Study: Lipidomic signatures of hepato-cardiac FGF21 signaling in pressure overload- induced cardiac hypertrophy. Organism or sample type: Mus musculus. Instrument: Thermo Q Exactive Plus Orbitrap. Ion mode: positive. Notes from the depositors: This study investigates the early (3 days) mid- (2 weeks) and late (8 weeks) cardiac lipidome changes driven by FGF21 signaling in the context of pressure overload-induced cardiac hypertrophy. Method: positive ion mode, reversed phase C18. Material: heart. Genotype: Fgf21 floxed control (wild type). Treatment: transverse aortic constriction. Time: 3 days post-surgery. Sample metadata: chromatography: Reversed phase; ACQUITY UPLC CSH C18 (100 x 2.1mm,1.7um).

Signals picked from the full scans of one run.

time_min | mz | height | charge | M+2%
7.14 | 189.7662 | 5.7e5 | - | -
7.14 | 193.7015 | 3.6e5 | - | -
7.14 | 189.7637 | 2.8e5 | - | -
7.14 | 680.5254 | 2.7e5 | - | -
7.14 | 193.8284 | 1.2e5 | - | -
7.16 | 706.5391 | 3.1e5 | - | -
7.16 | 567.9103 | 3.1e5 | 2 | -
7.16 | 150.1275 | 3.1e5 | - | -
7.16 | 526.4311 | 1.6e5 | - | -
7.18 | 757.8811 | 3.0e5 | - | -
7.18 | 433.8304 | 2.5e5 | - | -
7.18 | 658.5407 | 2.2e5 | - | -
7.18 | 518.3855 | 1.7e5 | - | -
7.18 | 318.1905 | 1.4e5 | - | -
7.20 | 690.5073 | 7.8e5 | 1 | -
7.20 | 802.6045 | 2.3e5 | - | -
7.22 | 796.5230 | 3.2e5 | 1 | -
7.22 | 710.5130 | 2.9e5 | - | -
7.22 | 698.5124 | 2.2e5 | 1 | -
7.22 | 178.1587 | 1.5e5 | - | -
7.23 | 429.3721 | 1.6e6 | - | -
7.23 | 430.3806 | 1.4e6 | 1 | -
7.23 | 433.3288 | 3.1e5 | - | -
7.23 | 165.0908 | 1.9e5 | - | -
7.23 | 1482.0848 | 1.3e5 | - | -
7.23 | 754.5766 | 1.2e5 | - | -
7.23 | 517.4852 | 1.1e5 | - | -
7.23 | 183.1014 | 9.2e4 | - | -
7.23 | 227.1750 | 6.6e4 | - | -
7.25 | 724.5281 | 1.7e6 | 1 | 16
7.25 | 865.6502 | 3.5e5 | - | -
7.25 | 848.6277 | 2.9e5 | - | -
7.25 | 867.5653 | 2.1e5 | - | -
7.25 | 1475.1492 | 1.4e5 | 1 | -
7.26 | 884.6147 | 2.1e5 | - | -
7.26 | 711.5157 | 1.3e5 | - | -
7.26 | 850.5397 | 1.3e5 | - | -
7.26 | 755.6075 | 9.9e4 | - | -
7.26 | 556.4415 | 9.4e4 | - | -
7.28 | 651.5348 | 1.6e6 | 1 | 15
7.28 | 1498.0832 | 3.2e5 | 1 | -
7.28 | 628.5381 | 3.1e5 | 1 | -
7.28 | 212.2118 | 2.4e5 | - | -
7.28 | 878.6404 | 1.9e5 | - | -
7.28 | 951.6785 | 1.7e5 | - | -
7.28 | 875.6472 | 1.7e5 | - | -
7.28 | 570.4576 | 1.4e5 | - | -
7.28 | 605.3155 | 1.4e5 | - | -
7.28 | 754.5369 | 9.5e4 | - | -
7.28 | 168.1014 | 8.5e4 | - | -
7.29 | 867.5849 | 1.7e6 | 1 | 14
7.29 | 850.5578 | 8.0e5 | 1 | -
7.29 | 824.5773 | 4.1e5 | 1 | -
7.29 | 937.6624 | 2.4e5 | 1 | -
7.29 | 895.6162 | 1.6e5 | - | -
7.29 | 180.1380 | 1.4e5 | - | -
7.29 | 634.5409 | 1.1e5 | - | -
7.29 | 773.5314 | 9.6e4 | - | -
7.29 | 192.9806 | 7.0e4 | - | -
7.31 | 762.5038 | 3.7e5 | 1 | -
7.31 | 812.5269 | 2.1e5 | 1 | -
7.31 | 730.5757 | 2.0e5 | 1 | -
7.31 | 827.6256 | 2.0e5 | - | -
7.31 | 228.2318 | 1.7e5 | - | -
7.31 | 192.8523 | 1.4e5 | - | -
7.31 | 192.8507 | 9.1e4 | - | -
7.31 | 612.5557 | 7.8e4 | - | -
7.31 | 432.2377 | 7.4e4 | - | -
7.34 | 1480.0357 | 6.7e5 | 1 | 39
7.34 | 599.5031 | 6.2e5 | 1 | -
7.34 | 842.5654 | 4.7e5 | 1 | -
7.34 | 731.6077 | 2.7e5 | 1 | -
7.34 | 874.6425 | 2.2e5 | - | -
7.34 | 838.0743 | 1.5e5 | - | -
7.34 | 242.2838 | 1.3e5 | - | -
7.34 | 917.6954 | 1.1e5 | - | -
7.34 | 748.5860 | 9.0e4 | - | -
7.34 | 200.5693 | 8.8e4 | - | -
7.34 | 425.4905 | 8.7e4 | - | -
7.34 | 416.2485 | 7.7e4 | - | -
7.34 | 200.5673 | 7.2e4 | - | -
7.35 | 749.6168 | 2.5e5 | 1 | -
7.35 | 762.6013 | 2.1e5 | - | -
7.35 | 828.6227 | 1.9e5 | - | -
7.35 | 841.6398 | 1.7e5 | - | -
7.35 | 196.2702 | 1.5e5 | - | -
7.35 | 837.0715 | 1.4e5 | - | -
7.35 | 901.6636 | 1.4e5 | - | -
7.35 | 783.8622 | 1.2e5 | - | -
7.35 | 737.5315 | 1.0e5 | - | -
7.35 | 196.2677 | 9.2e4 | - | -
7.37 | 842.6373 | 7.7e5 | 1 | 17
7.37 | 826.5580 | 2.4e5 | 1 | -
7.37 | 559.0532 | 1.2e5 | - | -
7.37 | 227.2114 | 9.6e4 | - | -
7.37 | 723.5149 | 9.0e4 | - | -
7.37 | 600.4685 | 7.6e4 | - | -
7.37 | 298.1855 | 6.7e4 | - | -
7.37 | 197.2011 | 6.6e4 | - | -
7.38 | 690.5434 | 3.2e5 | - | -
7.38 | 222.1485 | 1.1e5 | - | -
7.38 | 864.6216 | 1.0e5 | - | -
7.38 | 195.1854 | 6.9e4 | - | -
7.38 | 487.5064 | 6.8e4 | - | -
7.40 | 805.5545 | 1.6e5 | - | -
7.40 | 533.3910 | 1.1e5 | - | -
7.40 | 988.7544 | 9.3e4 | - | -
7.41 | 195.1225 | 1.9e5 | - | -
7.41 | 286.3099 | 9.3e4 | - | -
7.42 | 787.5773 | 1.0e6 | 1 | -
7.42 | 1478.1136 | 1.6e5 | 1 | -
7.42 | 640.5878 | 1.5e5 | - | -
7.44 | 788.5239 | 5.1e5 | 1 | -
7.44 | 619.4385 | 3.8e5 | 3 | -
7.44 | 532.8894 | 1.5e5 | - | -
7.44 | 828.5492 | 1.5e5 | - | -
7.44 | 482.4046 | 1.5e5 | - | -
7.44 | 691.5470 | 1.3e5 | - | -
7.44 | 396.3314 | 1.2e5 | - | -
7.44 | 196.1330 | 9.4e4 | - | -
7.44 | 195.1378 | 8.7e4 | - | -
7.44 | 924.2688 | 8.7e4 | - | -
7.44 | 364.2323 | 7.6e4 | - | -
7.44 | 162.1275 | 7.1e4 | - | -
7.46 | 169.1697 | 1.4e6 | - | -
7.46 | 468.9976 | 3.0e5 | - | -
7.46 | 199.1803 | 2.3e5 | - | -
7.46 | 830.5459 | 1.8e5 | - | -
7.46 | 837.5735 | 1.4e5 | - | -
7.46 | 558.3841 | 1.3e5 | 3 | -
7.46 | 195.1224 | 1.2e5 | - | -
7.46 | 778.6068 | 8.8e4 | - | -
7.46 | 274.1643 | 7.9e4 | - | -
7.46 | 425.4903 | 7.6e4 | - | -
7.46 | 197.1423 | 6.7e4 | - | -
7.46 | 837.5278 | 6.5e4 | - | -
7.49 | 814.5705 | 1.6e6 | 1 | -
7.49 | 790.5230 | 6.7e5 | - | -
7.49 | 494.8810 | 2.3e5 | 2 | -
7.49 | 929.1561 | 1.8e5 | 2 | -
7.49 | 465.0812 | 1.6e5 | - | -
7.49 | 1486.0816 | 1.4e5 | 1 | -
7.49 | 464.8304 | 1.4e5 | - | -
7.49 | 909.6686 | 1.2e5 | - | -
7.49 | 369.4278 | 9.4e4 | - | -
7.49 | 925.7002 | 8.7e4 | - | -
7.50 | 171.1853 | 9.4e5 | - | -
7.50 | 702.4922 | 9.2e5 | 2 | -
7.50 | 730.5411 | 7.9e5 | 1 | -
7.50 | 817.5547 | 6.7e5 | 1 | -
7.50 | 1403.9751 | 1.9e5 | 1 | 40
7.50 | 760.5299 | 1.9e5 | - | -
7.50 | 889.5571 | 1.4e5 | 1 | -
7.50 | 769.5944 | 1.2e5 | - | -
7.50 | 358.2584 | 6.6e4 | - | -
7.53 | 906.6060 | 1.7e6 | 1 | 17
7.53 | 850.6422 | 8.3e5 | 1 | 20
7.53 | 889.5796 | 8.2e5 | 1 | 16
7.53 | 468.6632 | 3.9e5 | - | -
7.53 | 906.5826 | 2.6e5 | 1 | -
7.53 | 653.5509 | 1.6e5 | - | -
7.53 | 572.4367 | 1.5e5 | - | -
7.53 | 654.5540 | 1.4e5 | - | -
7.53 | 930.6064 | 1.1e5 | 1 | -
7.53 | 934.6359 | 1.1e5 | - | -
7.53 | 911.5609 | 1.0e5 | - | -
7.53 | 469.3323 | 9.6e4 | - | -
7.53 | 612.5570 | 7.5e4 | - | -
7.53 | 360.2375 | 7.4e4 | - | -
7.54 | 171.1490 | 6.3e5 | - | -
7.54 | 625.5190 | 6.2e5 | 1 | -
7.54 | 867.6588 | 2.2e5 | 1 | -
7.54 | 884.6158 | 9.9e4 | - | -
7.54 | 807.6338 | 7.4e4 | - | -
7.54 | 227.1274 | 6.9e4 | - | -
7.54 | 362.2531 | 6.6e4 | - | -
7.55 | 744.5547 | 6.8e5 | 1 | -
7.55 | 928.6527 | 1.7e5 | 1 | -
7.55 | 868.6422 | 1.7e5 | 1 | -
7.55 | 552.4618 | 1.1e5 | - | -
7.55 | 850.6230 | 1.1e5 | 1 | -
7.55 | 797.6042 | 9.2e4 | - | -
7.55 | 625.4916 | 8.5e4 | - | -
7.55 | 610.5406 | 8.1e4 | - | -
7.55 | 904.5908 | 7.3e4 | - | -
7.57 | 171.1853 | 1.1e6 | - | -
7.57 | 853.6409 | 3.7e5 | 1 | -
7.57 | 856.5813 | 1.1e5 | - | -
7.57 | 694.4960 | 8.3e4 | - | -
7.57 | 460.2686 | 8.1e4 | - | -
7.59 | 1482.0507 | 3.9e5 | 1 | 36
7.59 | 892.6525 | 1.1e5 | - | -
7.59 | 156.1381 | 1.0e5 | - | -
7.59 | 355.2834 | 8.8e4 | - | -
7.59 | 502.3734 | 8.2e4 | - | -
7.59 | 500.3706 | 7.3e4 | - | -
7.59 | 318.3150 | 6.6e4 | - | -
7.62 | 368.4244 | 2.7e5 | - | -
7.62 | 840.5858 | 2.5e5 | - | -
7.62 | 738.5053 | 2.0e5 | - | -
